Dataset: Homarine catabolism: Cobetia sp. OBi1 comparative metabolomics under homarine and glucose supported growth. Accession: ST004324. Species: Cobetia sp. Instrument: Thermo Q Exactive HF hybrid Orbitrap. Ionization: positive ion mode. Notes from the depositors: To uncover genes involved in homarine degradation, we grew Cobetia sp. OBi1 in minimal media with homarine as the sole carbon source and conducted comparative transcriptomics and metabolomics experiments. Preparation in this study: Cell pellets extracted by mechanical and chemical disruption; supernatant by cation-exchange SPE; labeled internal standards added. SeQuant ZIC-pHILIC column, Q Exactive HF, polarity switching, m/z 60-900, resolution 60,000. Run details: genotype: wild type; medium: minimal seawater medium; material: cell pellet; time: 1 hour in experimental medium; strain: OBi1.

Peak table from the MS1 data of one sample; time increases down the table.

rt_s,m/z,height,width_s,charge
4,159.011,6.1e4,3,-
4,99.045,4.1e4,3,-
4,109.102,3.5e4,7,-
5,138.066,8.2e4,5,-
5,101.035,5.1e4,4,-
5,91.042,4.0e4,4,-
5,136.022,3.6e4,18,-
5,108.045,2.8e4,7,-
5,123.117,1.5e4,9,-
6,172.144,8.7e4,4,-
6,82.066,7.6e4,4,-
6,81.058,7.1e4,4,-
6,110.097,6.9e4,5,-
6,126.055,3.9e4,5,-
6,176.139,3.8e4,5,-
7,62.982,7.1e4,5,-
7,227.158,6.3e4,5,-
7,68.050,4.4e4,6,-
8,101.108,8.8e4,5,-
8,143.082,8.4e4,5,-
8,110.060,7.2e4,5,-
8,128.071,5.1e4,6,-
8,153.102,4.8e4,6,-
8,124.076,4.7e4,3,-
8,138.055,3.7e4,5,-
8,152.071,3.6e4,7,-
8,123.092,3.2e4,6,-
8,273.254,3.0e4,26,-
8,136.076,3.0e4,38,-
8,142.086,2.7e4,6,-
8,128.107,2.6e4,6,-
8,144.102,2.1e4,6,-
8,101.080,1.7e4,28,-
8,182.118,1.7e4,9,-
8,153.091,1.2e4,13,-
9,383.400,8.2e4,10,1
9,257.153,6.4e4,7,-
9,270.148,3.2e4,5,-
9,268.155,2.9e4,33,-
9,312.230,2.6e4,11,-
9,211.108,1.7e4,11,-
10,520.356,8.8e4,7,1
10,363.088,6.3e4,7,-
10,408.146,3.9e4,6,-
10,81.053,1.9e4,10,-
10,288.253,1.6e4,23,-
10,189.135,1.4e4,7,-
10,362.218,1.1e4,95,-
11,428.276,2.5e4,23,-
11,286.213,2.4e4,17,-
11,358.234,2.3e4,11,-
11,709.516,2.0e4,90,-
11,430.037,1.7e4,58,-
11,408.260,1.7e4,5,-
11,142.159,1.6e4,13,-
11,388.212,1.3e4,42,-
11,421.141,1.2e4,19,-
11,364.233,1.0e4,113,-
11,191.111,1.0e4,11,-
11,165.114,8.2e3,32,-
12,73.040,3.8e4,106,-
12,382.131,3.0e4,31,-
12,134.097,2.3e4,23,-
12,297.192,1.3e4,16,-
12,323.270,1.1e4,8,-
12,392.288,1.1e4,24,-
12,150.027,8.3e3,23,-
13,141.001,8.6e4,12,-
13,112.062,5.5e4,23,-
13,384.979,4.0e4,91,-
13,358.201,3.1e4,24,-
13,96.056,3.1e4,20,-
13,179.064,1.7e4,58,-
13,272.143,1.7e4,11,-
13,123.081,1.4e4,10,-
13,208.191,1.0e4,10,-
13,443.032,8.7e3,12,-
13,64.089,7.8e3,9,-
14,107.046,2.6e4,68,-
14,130.065,2.3e4,34,-
14,148.112,1.9e4,14,-
14,135.102,1.3e4,37,-
14,226.054,1.2e4,22,-
14,120.081,1.2e4,37,-
14,310.061,9.8e3,27,-
14,290.196,9.4e3,35,-
15,310.045,1.7e4,59,-
15,133.063,1.4e4,9,-
16,108.081,4.9e4,36,-
16,172.153,1.4e4,32,-
16,475.298,1.2e4,93,-
16,318.192,9.7e3,8,-
16,360.181,9.4e3,34,-
16,319.055,9.3e3,70,-
17,708.512,4.1e4,130,-
17,178.123,3.2e4,121,-
17,279.019,1.3e4,119,-
17,136.112,1.1e4,47,-
17,103.095,9.4e3,22,-
17,149.117,9.3e3,14,-
17,346.223,8.9e3,48,-
17,350.218,8.9e3,57,-
18,403.026,1.9e4,22,-
18,386.977,1.7e4,28,-
18,80.027,1.3e4,42,-
18,207.018,1.3e4,74,-
18,101.060,1.2e4,34,-
18,123.100,1.0e4,123,-
18,212.033,8.5e3,13,-
18,129.066,8.2e3,4,-
19,334.223,9.6e3,125,-
19,294.191,7.7e3,17,-
20,357.968,3.3e4,90,-
20,384.146,1.7e4,65,-
20,227.151,9.1e3,7,-
20,193.002,7.6e3,27,-
20,304.176,7.6e3,7,-
21,133.064,1.7e4,13,-
21,243.207,1.2e4,257,-
21,394.353,1.0e4,29,-
21,171.138,9.4e3,46,-
22,339.088,2.0e4,68,-
22,318.028,2.0e4,72,-
22,302.197,9.1e3,6,-
22,164.136,7.9e3,14,-
22,153.091,7.7e3,45,-
23,123.081,1.7e4,7,-
23,316.285,8.8e3,48,-
25,228.232,1.2e4,18,-
25,306.182,8.4e3,42,-
27,143.082,7.5e3,13,-
28,112.087,5.3e4,4,-
28,140.082,3.1e4,4,-
28,294.952,1.8e4,69,-
28,123.080,1.2e4,8,-
28,272.259,1.0e4,26,-
28,239.149,8.5e3,83,-
28,73.065,7.9e3,21,-
29,235.081,1.5e4,67,-
29,154.123,1.1e4,19,-
29,128.071,1.0e4,23,-
29,188.958,8.1e3,7,-
29,377.005,8.0e3,51,-
29,170.129,7.8e3,16,-
29,400.244,7.8e3,23,-
30,135.077,7.2e4,173,-
30,216.067,9.2e3,67,-
30,174.186,8.0e3,74,-
31,90.111,1.4e4,74,-
31,123.081,1.3e4,8,-
31,443.032,9.0e3,30,-
33,139.076,8.5e3,71,-
34,218.212,9.3e3,82,-
34,212.033,8.4e3,45,-
34,312.910,7.5e3,11,-
35,256.059,8.3e3,33,-
35,80.948,7.8e3,21,-
35,371.327,7.7e3,15,-
36,133.064,1.4e4,13,-
36,226.211,1.4e4,38,-
36,432.035,7.5e3,15,-
37,172.110,7.7e3,14,-
38,227.139,9.6e3,17,-
38,218.154,8.8e3,10,-
39,123.081,1.2e4,6,-
39,186.222,7.9e3,13,-
41,663.454,8.3e3,40,-
41,182.191,7.9e3,65,-
42,438.379,1.1e4,127,-
42,478.866,8.4e3,18,-
42,150.113,8.2e3,105,-
45,60.082,7.8e3,12,-
46,129.066,8.2e3,21,-
47,310.926,1.0e4,64,-
47,167.107,7.8e3,22,-
47,132.965,7.6e3,11,-
49,526.432,8.3e3,59,-
50,721.507,7.7e3,39,-
52,166.059,9.5e3,58,-
52,221.898,8.6e3,14,-
53,335.979,2.6e4,67,-
53,250.051,2.6e4,73,-
53,82.053,1.9e4,71,-
53,208.170,1.0e4,83,-
53,405.024,7.8e3,8,-
53,129.066,7.6e3,19,-
54,223.977,2.9e4,277,-
54,241.060,1.5e4,156,-
54,288.944,1.4e4,71,-
54,108.058,1.3e4,54,-
54,256.059,8.1e3,32,-
56,286.117,8.1e3,8,-
57,123.081,1.3e4,17,-
57,252.940,9.7e3,102,-
57,182.118,8.7e3,69,-
57,154.123,8.5e3,48,-
58,96.045,4.7e4,21,-
58,96.056,4.0e4,11,-
58,212.074,3.1e4,14,-
58,125.082,2.8e4,149,-
58,120.056,2.5e4,11,-
58,84.056,2.3e4,21,-
58,106.066,2.0e4,15,-
58,85.051,1.8e4,14,-
58,97.051,1.6e4,5,-
58,123.056,1.5e4,14,-
58,423.183,1.2e4,48,-
58,186.186,1.0e4,25,-
58,228.233,1.0e4,75,-
58,105.070,1.0e4,11,-
58,217.089,9.5e3,15,-
58,164.107,8.5e3,44,-
59,150.128,1.2e4,10,-
59,158.097,1.0e4,90,-
59,461.273,9.1e3,11,-
59,108.045,8.6e3,27,-
60,445.165,9.1e3,57,-
60,165.114,7.8e3,37,-
61,272.143,1.0e4,20,-
62,199.144,1.0e4,24,-
63,108.058,1.2e4,12,-
63,399.972,8.7e3,82,-
63,226.054,8.5e3,26,-
63,251.985,8.4e3,84,-
63,227.130,7.6e3,16,-
63,443.032,7.6e3,5,-
64,123.081,1.5e4,9,-
64,142.086,9.9e3,30,-
64,160.153,8.4e3,21,-
64,216.096,8.1e3,21,-
65,291.273,1.1e4,132,-
65,474.894,1.0e4,59,-
65,187.144,9.4e3,51,-
65,191.111,9.1e3,45,-
65,234.918,8.3e3,73,-
65,218.154,8.0e3,21,-
65,143.082,7.8e3,46,-
65,80.948,7.8e3,15,-
67,181.015,7.9e3,7,-
72,396.110,9.4e3,14,-
72,153.091,8.4e3,15,-
72,164.136,8.4e3,34,-
72,186.222,8.2e3,25,-
74,152.107,8.3e3,9,-
75,313.997,5.3e4,67,-
75,261.121,2.7e4,65,-
75,400.888,1.7e4,72,-
75,368.098,1.4e4,48,-
75,452.395,7.9e3,28,-
75,155.107,7.8e3,19,-
76,272.970,5.6e4,73,-
76,188.128,7.6e3,52,-
78,108.058,1.1e4,14,-
80,354.052,3.3e4,80,-
81,750.530,1.2e4,4,-
82,766.559,7.5e4,6,1
82,563.504,4.9e4,7,1
82,549.489,4.0e4,7,1
82,575.504,2.9e4,6,1
82,735.518,2.2e4,6,-
82,589.519,1.9e4,7,1
82,806.592,1.9e4,5,1
82,820.607,1.9e4,6,1
82,736.515,1.7e4,5,-
82,757.499,1.6e4,4,-
82,769.499,1.3e4,5,-
82,743.484,1.1e4,6,-
83,780.575,6.7e4,7,1
83,603.536,1.3e4,5,-
83,577.519,8.6e3,4,-
84,383.114,4.0e4,90,-
84,520.356,2.8e4,10,-
84,721.506,1.2e4,20,-
84,678.507,1.1e4,16,-
84,135.048,8.6e3,120,-
84,443.032,8.2e3,17,-
84,189.135,8.1e3,9,-
84,234.186,7.8e3,33,-
85,338.057,5.6e4,91,-
85,688.492,1.4e4,8,-
85,332.186,1.1e4,191,-
85,226.181,9.6e3,13,-
85,371.327,9.3e3,33,-
85,125.096,8.7e3,13,-
85,139.095,8.0e3,83,-
86,704.523,7.8e4,9,1
86,718.538,6.0e4,8,1
86,744.555,4.5e4,8,1
86,756.518,3.0e4,7,-
86,325.238,1.2e4,14,-
86,312.041,1.1e4,73,-
86,286.118,1.0e4,16,-
86,400.245,8.2e3,12,-
86,228.123,7.7e3,43,-
87,654.333,6.8e4,6,1
87,682.364,6.5e4,6,1
87,399.110,1.9e4,76,-
87,695.359,1.5e4,4,-
87,776.233,1.4e4,4,-
87,316.285,1.3e4,24,-
87,370.296,1.1e4,14,-
88,870.527,4.3e4,9,1
88,532.440,4.3e4,6,1
88,492.406,2.5e4,7,-
88,628.196,2.5e4,6,1
88,447.348,2.4e4,9,-
88,554.177,2.4e4,6,-
88,480.158,2.1e4,5,-
88,555.177,1.6e4,5,-
88,466.176,1.6e4,9,-
88,664.491,1.6e4,15,-
88,702.215,1.5e4,6,-
88,293.191,1.3e4,5,-
88,637.306,1.2e4,5,-
88,358.295,1.0e4,10,-
88,245.096,8.9e3,53,-
88,227.120,8.1e3,17,-
89,844.511,7.8e4,8,1
89,560.471,5.4e4,6,1
89,858.526,3.7e4,8,1
89,449.338,2.3e4,5,-
89,680.481,2.2e4,97,-
89,596.465,1.7e4,10,-
89,744.593,1.5e4,9,-
89,389.112,1.3e4,7,-
89,772.624,1.0e4,9,-
89,568.434,9.4e3,9,-
89,384.359,9.4e3,69,-
89,182.191,7.8e3,9,-
90,812.656,8.8e4,12,1
90,169.086,1.9e4,7,-
90,119.086,1.9e4,6,-
90,516.209,1.8e4,9,-
90,288.217,1.6e4,7,-
90,123.081,1.6e4,26,-
90,853.681,1.6e4,14,1
90,494.260,1.4e4,6,-
90,251.223,9.1e3,21,-
90,189.020,8.5e3,59,-
90,466.229,8.1e3,5,-
91,840.687,6.3e4,14,1
91,330.264,1.5e4,17,-
91,354.940,1.0e4,67,-
93,348.202,9.9e3,13,-
94,304.176,4.7e4,8,-
94,408.223,4.7e4,7,1
94,119.086,3.6e4,11,-
94,380.192,2.1e4,7,-
94,276.144,1.3e4,6,-
94,536.166,1.2e4,39,-
94,332.280,1.2e4,11,-
94,502.280,1.1e4,8,-
94,332.207,8.8e3,19,-
94,211.108,7.8e3,30,-
95,300.217,6.0e4,8,1
95,272.186,2.7e4,7,-
95,445.234,2.4e4,11,-
95,255.159,2.3e4,8,-
95,281.139,1.4e4,15,-
95,269.211,1.4e4,8,-
95,488.301,1.3e4,12,-
95,135.081,1.1e4,15,-
95,150.027,1.0e4,80,-
95,288.944,8.4e3,9,-
96,404.207,5.2e4,10,1
96,400.888,1.3e4,43,-
96,360.181,9.1e3,50,-
96,199.144,8.9e3,21,-
96,302.233,8.1e3,10,-
97,387.180,2.4e4,11,-
97,105.070,1.3e4,19,-
97,320.207,7.6e3,53,-
98,99.045,8.2e3,25,-
99,195.138,1.1e4,27,-
99,139.112,9.3e3,6,-
99,112.112,8.2e3,11,-
100,329.153,2.3e4,9,-
100,360.202,2.3e4,8,-
100,163.075,2.0e4,19,-
100,316.212,1.8e4,18,-
100,109.102,1.8e4,27,-
100,101.060,1.4e4,15,-
100,239.129,1.3e4,10,-
100,183.078,1.2e4,5,-
100,284.186,1.1e4,8,-
100,171.138,1.0e4,69,-
100,302.196,9.6e3,8,-
100,181.122,9.0e3,17,-
100,309.227,8.4e3,5,-
100,336.202,8.4e3,12,-
101,158.154,3.8e4,11,-
101,217.107,2.4e4,9,-
101,274.201,1.7e4,14,-
101,280.176,1.3e4,7,-
101,211.133,1.2e4,12,-
101,290.196,1.1e4,50,-
101,346.223,9.5e3,37,-
101,139.075,9.1e3,37,-
101,185.117,8.8e3,11,-
101,100.040,8.6e3,28,-
